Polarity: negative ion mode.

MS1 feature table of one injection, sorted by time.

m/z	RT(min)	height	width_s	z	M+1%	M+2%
627.443	15.56	2.7e1	5	-	-	-
288.787	15.56	6.0e0	4	-	-	-
174.866	15.57	2.5e1	7	-	-	-
123.902	15.57	1.7e1	5	-	-	-
145.925	15.57	1.5e1	3	-	-	-
815.506	15.58	1.9e1	5	-	-	-
278.785	15.58	1.4e1	7	-	-	-
135.895	15.58	1.1e1	5	-	-	-
183.852	15.58	1.1e1	6	-	-	-
341.717	15.59	1.1e1	4	-	-	-
228.857	15.59	9.1e0	6	-	-	-
407.270	15.61	1.5e1	4	-	-	-
390.700	15.61	1.2e1	6	-	-	-
125.901	15.63	9.3e0	7	-	-	-
325.185	15.64	3.2e1	9	-	-	-
217.855	15.64	1.9e1	7	-	-	-
274.785	15.64	3.1e1	4	-	-	-
234.826	15.65	1.9e1	9	-	-	-
197.854	15.65	1.8e1	4	-	-	-
123.907	15.65	1.1e1	5	-	-	-
713.170	15.66	2.5e1	5	-	-	-
184.865	15.66	2.3e1	4	-	-	-
299.783	15.66	2.0e1	5	-	-	-
263.168	15.67	1.7e1	3	-	-	-
169.881	15.67	1.4e1	3	-	-	-
485.272	15.69	2.1e1	4	-	-	-
321.218	15.69	6.1e0	5	-	-	-
201.856	15.70	3.0e1	17	-	-	-
308.757	15.71	2.0e1	3	-	-	-
926.255	15.72	1.2e1	5	-	-	-
276.793	15.73	1.5e1	6	-	-	-
123.898	15.73	1.3e1	5	-	-	-
714.177	15.75	1.8e1	7	-	-	-
169.875	15.75	1.4e1	5	-	-	-
183.850	15.75	1.0e1	4	-	-	-
375.718	15.75	9.1e0	5	-	-	-
925.235	15.76	2.4e1	5	-	-	-
208.827	15.76	2.3e1	9	-	-	-
387.713	15.77	9.1e0	5	-	-	-
805.621	15.78	2.2e1	5	-	-	-
189.864	15.78	1.1e1	5	-	-	-
299.775	15.79	2.0e1	5	-	-	-
210.824	15.79	1.3e1	7	-	-	-
274.787	15.80	2.9e1	3	-	-	-
118.929	15.80	2.6e1	7	-	-	-
397.226	15.80	1.0e1	4	-	-	-
176.865	15.80	1.0e1	4	-	-	-
255.237	15.81	1.6e1	7	-	-	-
197.853	15.81	1.3e1	5	-	-	-
201.860	15.82	3.1e1	3	-	-	-
805.607	15.83	2.3e1	4	-	-	-
707.466	15.83	1.7e1	6	-	-	-
357.160	15.84	3.0e1	5	-	-	-
174.869	15.84	2.1e1	4	-	-	-
494.103	15.84	1.6e1	5	-	-	-
1001.278	15.84	9.1e0	4	-	-	-
409.278	15.86	3.3e1	6	-	-	-
299.259	15.86	1.4e1	17	-	-	-
162.839	15.86	1.3e1	3	-	-	-
183.852	15.86	1.0e1	5	-	-	-
714.174	15.86	1.0e1	4	-	-	-
599.380	15.86	1.0e1	5	-	-	-
326.180	15.86	6.1e0	6	-	-	-
198.862	15.87	1.8e1	11	-	-	-
217.853	15.88	1.2e1	5	-	-	-
195.811	15.88	1.1e1	7	-	-	-
293.185	15.89	2.9e1	3	-	-	-
806.619	15.89	1.5e1	6	-	-	-
123.904	15.91	1.0e1	3	-	-	-
201.850	15.92	3.0e1	3	-	-	-
325.184	15.92	2.9e1	5	-	-	-
102.941	15.92	1.8e1	5	-	-	-
171.100	15.92	1.0e1	3	-	-	-
293.181	15.96	2.7e1	8	-	-	-
308.750	15.96	2.2e1	9	-	-	-
197.805	15.96	1.3e1	3	-	-	-
926.238	15.97	1.8e1	2	-	-	-
707.452	15.97	1.4e1	5	-	-	-
711.536	15.97	7.1e0	5	-	-	-
485.278	15.97	2.6e1	4	-	-	-
499.363	15.97	2.3e1	5	-	-	-
806.623	15.98	2.3e1	4	-	-	-
283.784	15.98	1.0e1	4	-	-	-
118.928	15.99	1.9e1	12	-	-	-
837.477	15.99	1.2e1	7	-	-	-
453.345	16.00	1.6e1	4	-	-	-
160.848	16.01	2.2e1	4	-	-	-
197.861	16.02	1.7e1	5	-	-	-
218.826	16.02	2.3e1	8	-	-	-
901.661	16.02	1.4e1	4	-	-	-
197.809	16.03	2.0e1	12	-	-	-
274.790	16.03	1.9e1	6	-	-	-
220.833	16.03	1.2e1	3	-	-	-
123.905	16.03	9.2e0	7	-	-	-
120.894	16.04	7.1e0	4	-	-	-
409.275	16.05	2.9e1	9	-	-	-
184.865	16.05	2.9e1	3	-	-	-
707.462	16.06	1.7e1	6	-	-	-
198.861	16.06	1.6e1	9	-	-	-
189.863	16.06	1.2e1	5	-	-	-
